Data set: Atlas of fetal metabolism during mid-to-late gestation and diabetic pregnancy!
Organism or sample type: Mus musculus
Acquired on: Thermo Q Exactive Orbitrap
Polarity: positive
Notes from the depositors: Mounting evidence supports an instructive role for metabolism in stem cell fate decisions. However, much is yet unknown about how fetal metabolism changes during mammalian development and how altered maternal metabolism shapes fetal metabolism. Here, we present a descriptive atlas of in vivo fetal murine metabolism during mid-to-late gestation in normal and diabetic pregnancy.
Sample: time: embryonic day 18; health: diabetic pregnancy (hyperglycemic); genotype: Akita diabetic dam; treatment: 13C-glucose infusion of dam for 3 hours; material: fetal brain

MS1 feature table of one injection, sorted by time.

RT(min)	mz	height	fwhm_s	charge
15.53	536.162	5.3e3	69	-
15.58	212.177	2.3e4	35	-
15.58	157.028	1.0e4	468	-
15.64	437.923	8.5e3	196	-
15.64	171.992	7.6e3	76	-
15.64	236.111	5.5e3	97	-
15.64	262.887	4.3e3	21	-
15.70	212.011	2.4e4	59	-
15.70	312.999	8.2e3	264	-
15.70	453.900	5.4e3	129	-
15.70	428.034	5.0e3	52	-
15.76	249.195	4.4e3	31	-
15.76	216.195	3.8e3	17	-
15.82	221.016	1.2e4	285	-
15.82	370.980	1.0e4	213	-
15.82	545.996	6.9e3	174	-
15.82	450.008	6.8e3	170	-
15.82	287.220	5.1e3	73	-
15.82	313.932	4.4e3	42	-
15.87	212.014	1.4e4	59	-
15.87	271.225	6.3e3	278	-
15.87	187.132	5.2e3	66	-
15.87	174.148	5.2e3	55	-
15.87	189.148	4.3e3	28	-
15.87	314.178	4.3e3	41	-
15.93	141.050	5.6e4	335	-
15.93	212.174	1.6e4	21	-
15.93	257.966	7.8e3	220	-
15.93	118.050	5.8e3	128	-
15.93	213.184	5.6e3	38	-
15.99	212.121	1.1e4	66	-
16.04	346.980	2.3e4	206	-
16.04	290.033	1.3e4	295	-
16.04	373.943	1.0e4	202	-
16.04	280.982	9.0e3	274	-
16.04	621.316	5.8e3	17	-
16.04	214.179	5.2e3	175	-
16.04	226.107	5.0e3	79	-
16.04	355.943	4.8e3	114	-
16.04	180.903	4.4e3	48	-
16.11	212.114	1.8e4	49	-
16.11	156.990	1.1e4	185	-
16.11	262.937	5.5e3	38	-
16.11	118.090	5.1e3	34	-
16.11	83.061	4.9e3	118	-
16.16	260.996	6.9e3	160	-
16.16	419.913	5.6e3	45	-
16.16	250.179	5.3e3	66	-
16.16	198.016	4.9e3	42	-
16.22	253.146	5.0e3	79	-
16.22	375.923	4.5e3	24	-
16.22	190.957	4.1e3	38	-
16.28	181.121	4.7e3	31	-
16.28	164.008	4.2e3	38	-
16.34	274.992	2.8e4	206	-
16.34	277.956	1.2e4	181	-
16.34	403.936	1.1e4	174	-
16.34	212.341	6.6e3	38	-
16.34	352.970	5.5e3	142	-
16.34	384.219	5.3e3	138	-
16.34	91.054	4.8e3	27	-
16.34	286.200	4.6e3	66	-
16.39	375.935	1.7e4	209	-
16.39	212.077	1.5e4	31	-
16.39	269.003	1.0e4	156	-
16.39	432.885	7.1e3	264	-
16.39	275.977	6.7e3	170	-
16.39	223.979	5.5e3	146	-
16.39	394.187	4.2e3	31	-
16.39	253.966	4.1e3	62	-
16.45	311.943	8.0e3	153	-
16.45	143.070	5.0e3	107	-
16.50	212.176	3.7e4	17	-
16.50	251.977	2.1e4	220	-
16.50	331.942	6.2e3	192	-
16.50	240.047	6.0e3	199	-
16.50	166.049	4.1e3	31	-
16.56	250.993	2.7e4	198	-
16.56	378.899	1.5e4	206	-
16.56	212.050	1.0e4	48	-
16.56	203.993	8.3e3	184	-
16.56	230.174	4.4e3	45	-
16.62	212.062	5.4e4	31	-
16.62	212.130	5.0e4	28	-
16.62	351.935	3.1e4	209	1
16.62	325.959	8.0e3	213	-
16.62	187.132	5.7e3	62	-
16.62	193.143	5.2e3	48	-
16.62	226.179	5.2e3	45	-
16.62	279.092	5.1e3	45	-
16.62	78.956	4.9e3	55	-
16.62	216.195	4.4e3	24	-
16.68	337.939	8.2e3	206	-
16.68	258.927	4.7e3	31	-
16.68	198.016	4.1e3	52	-
16.74	419.913	4.9e3	21	-
16.74	250.179	4.8e3	49	-
16.74	137.024	4.6e3	31	-
16.74	112.050	4.3e3	48	-
16.79	256.982	7.9e3	220	-
